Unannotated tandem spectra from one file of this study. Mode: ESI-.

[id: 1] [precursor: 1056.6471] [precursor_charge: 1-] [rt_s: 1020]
m/z	Intensität
115.052	0.78
276.141	0.83
370.129	0.68
423.650	0.71
546.939	0.78
550.890	0.79
690.666	0.90
810.799	1.00
1031.055	0.86
$$$$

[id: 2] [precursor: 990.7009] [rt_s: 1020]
m/z	Intensität
91.996	0.41
93.978	0.49
96.969	0.67
598.793	1.00
869.833	0.54
$$$$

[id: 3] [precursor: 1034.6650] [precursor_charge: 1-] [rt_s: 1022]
m/z	Intensität
121.036	0.77
212.754	0.80
224.971	0.80
237.750	0.71
301.360	0.92
590.211	0.93
622.319	0.88
827.342	0.97
909.066	1.00
$$$$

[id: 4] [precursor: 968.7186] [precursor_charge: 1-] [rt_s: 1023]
m/z	Intensität
77.043	0.61
96.970	0.86
390.056	0.65
560.244	0.72
569.349	0.73
576.803	1.00
578.290	0.77
657.966	0.75
$$$$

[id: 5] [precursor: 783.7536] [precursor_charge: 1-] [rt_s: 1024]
m/z	Intensität
78.959	0.20
88.901	0.18
96.970	1.00
108.873	0.19
151.017	0.20
160.139	0.18
194.946	0.27
202.965	0.21
415.010	0.20
527.350	0.22
553.848	0.22
589.084	0.23
$$$$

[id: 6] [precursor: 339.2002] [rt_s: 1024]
m/z	Intensität
59.937	0.02
78.959	0.03
96.969	0.05
302.870	0.06
339.200	1.00
$$$$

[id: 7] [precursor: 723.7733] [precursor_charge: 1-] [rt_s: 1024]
m/z	Intensität
96.970	1.00
176.937	0.65
194.947	0.88
216.928	0.22
274.761	0.19
308.066	0.21
361.795	0.21
543.279	0.19
552.747	0.21
575.928	0.20
637.996	0.20
$$$$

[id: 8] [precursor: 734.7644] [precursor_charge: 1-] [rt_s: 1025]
m/z	Intensität
78.959	0.19
96.970	1.00
176.937	0.17
194.946	0.26
216.928	0.27
313.113	0.15
636.854	0.16
$$$$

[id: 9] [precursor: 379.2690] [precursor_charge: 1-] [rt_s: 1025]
m/z	Intensität
51.804	0.26
69.572	0.32
75.866	0.31
91.317	1.00
139.007	0.39
162.957	0.33
185.193	0.43
$$$$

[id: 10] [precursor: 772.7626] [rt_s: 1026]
m/z	Intensität
96.970	0.42
151.816	0.09
176.936	0.20
194.947	0.17
198.868	0.10
318.878	0.11
375.063	0.09
424.796	0.61
442.808	1.00
460.820	0.95
478.828	0.79
522.774	0.39
540.784	0.15
576.804	0.16
767.233	0.13
$$$$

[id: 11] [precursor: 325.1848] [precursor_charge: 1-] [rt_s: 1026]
m/z	Intensität
91.317	0.04
183.013	0.03
235.790	0.01
325.185	1.00
$$$$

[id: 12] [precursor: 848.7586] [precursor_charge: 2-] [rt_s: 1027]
m/z	Intensität
120.332	0.05
127.737	0.06
147.806	0.07
161.139	0.07
194.946	0.23
214.158	0.09
234.321	0.08
240.488	0.09
399.045	0.10
420.824	0.21
438.835	0.21
456.847	1.00
472.587	0.10
636.543	0.12
816.719	0.15
903.110	0.11
1090.267	0.13
1425.373	0.12
$$$$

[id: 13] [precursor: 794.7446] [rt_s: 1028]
m/z	Intensität
96.970	0.55
216.928	0.23
275.042	0.15
275.160	0.16
442.799	0.15
444.902	0.14
464.789	0.52
526.753	0.99
544.760	1.00
562.765	0.52
565.388	0.18
580.777	0.33
598.789	0.27
659.406	0.17
674.949	0.17
$$$$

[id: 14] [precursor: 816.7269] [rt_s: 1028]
m/z	Intensität
87.888	0.34
96.970	0.78
548.730	0.80
566.738	1.00
602.760	0.61
713.598	0.49
753.655	0.57
784.224	0.51
$$$$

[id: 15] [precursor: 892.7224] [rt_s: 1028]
m/z	Intensität
63.091	0.17
79.071	0.19
96.970	0.43
464.789	0.36
544.757	1.00
562.765	0.45
566.509	0.26
580.775	0.80
598.787	0.79
642.096	0.24
$$$$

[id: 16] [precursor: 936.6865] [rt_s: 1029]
m/z	Intensität
72.909	0.37
102.855	0.38
129.125	0.42
377.812	0.48
417.701	0.46
668.681	0.89
682.424	0.60
686.695	1.00
716.992	0.55
879.856	0.51
$$$$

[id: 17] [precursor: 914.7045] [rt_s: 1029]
m/z	Intensität
75.102	0.15
91.117	0.21
96.970	0.22
107.019	0.17
152.056	0.15
278.171	0.17
327.862	0.17
450.265	0.19
500.038	0.21
566.740	1.00
584.743	0.23
620.769	0.37
633.539	0.23
646.706	0.20
664.716	0.40
827.228	0.21
$$$$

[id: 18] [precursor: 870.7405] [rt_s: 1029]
m/z	Intensität
62.004	0.18
96.970	0.47
215.092	0.29
379.456	0.26
442.809	0.34
460.818	0.55
478.826	1.00
554.156	0.25
576.805	0.42
749.893	0.27
$$$$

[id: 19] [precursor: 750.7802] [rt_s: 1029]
m/z	Intensität
58.912	0.08
96.970	0.22
176.935	0.10
194.947	0.40
216.930	0.13
318.876	0.14
370.719	0.09
420.827	0.51
438.836	0.59
456.848	1.00
516.207	0.10
562.113	0.10
$$$$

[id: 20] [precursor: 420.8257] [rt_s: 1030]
m/z	Intensität
80.965	1.00
96.970	0.52
117.153	0.64
165.142	0.53
191.870	0.51
$$$$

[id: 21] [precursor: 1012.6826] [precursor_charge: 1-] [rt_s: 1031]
m/z	Intensität
72.914	0.42
96.970	0.48
250.038	0.47
377.989	0.48
543.031	0.56
646.695	0.67
652.569	0.51
718.750	1.00
$$$$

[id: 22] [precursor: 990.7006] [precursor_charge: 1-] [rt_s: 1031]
m/z	Intensität
71.916	0.21
96.970	0.37
172.109	0.21
542.422	0.23
544.756	0.36
598.792	1.00
599.265	0.27
630.665	0.27
$$$$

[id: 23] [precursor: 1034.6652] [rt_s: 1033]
m/z	Intensität
126.869	0.76
186.809	0.78
309.078	0.78
377.043	0.87
979.786	1.00
$$$$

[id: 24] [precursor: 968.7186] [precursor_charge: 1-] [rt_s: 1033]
m/z	Intensität
91.039	0.43
194.945	0.43
215.863	0.44
576.807	1.00
688.199	0.47
823.044	0.52
$$$$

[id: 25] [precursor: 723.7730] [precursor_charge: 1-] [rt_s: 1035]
m/z	Intensität
96.970	1.00
176.936	0.36
194.947	0.23
224.212	0.18
374.436	0.16
427.119	0.19
472.050	0.15
$$$$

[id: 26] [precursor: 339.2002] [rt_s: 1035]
m/z	Intensität
58.991	0.02
96.970	0.12
200.923	0.05
266.746	0.04
302.871	0.05
339.200	1.00
$$$$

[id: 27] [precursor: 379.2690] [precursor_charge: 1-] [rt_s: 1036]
m/z	Intensität
56.028	0.61
59.907	0.50
139.008	1.00
312.199	0.69
$$$$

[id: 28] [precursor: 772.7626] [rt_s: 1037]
m/z	Intensität
57.027	0.06
96.969	0.39
168.930	0.07
176.936	0.17
194.947	0.12
386.047	0.08
424.797	0.43
442.808	1.00
460.818	0.98
478.830	0.85
522.776	0.11
576.801	0.14
$$$$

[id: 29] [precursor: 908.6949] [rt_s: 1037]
m/z	Intensität
406.325	0.23
437.292	0.23
596.748	0.26
614.763	1.00
712.744	0.33
$$$$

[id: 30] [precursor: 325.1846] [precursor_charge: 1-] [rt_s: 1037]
m/z	Intensität
135.910	0.01
325.185	1.00
$$$$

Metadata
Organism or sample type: Homo sapiens
Acquired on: Thermo Q Exactive Orbitrap
Material: LNCaP AI cells
Extract: butanol-methanol (1:1)
Method: negative polarity, reversed-phase C18
Strain: LNCaP AI
Run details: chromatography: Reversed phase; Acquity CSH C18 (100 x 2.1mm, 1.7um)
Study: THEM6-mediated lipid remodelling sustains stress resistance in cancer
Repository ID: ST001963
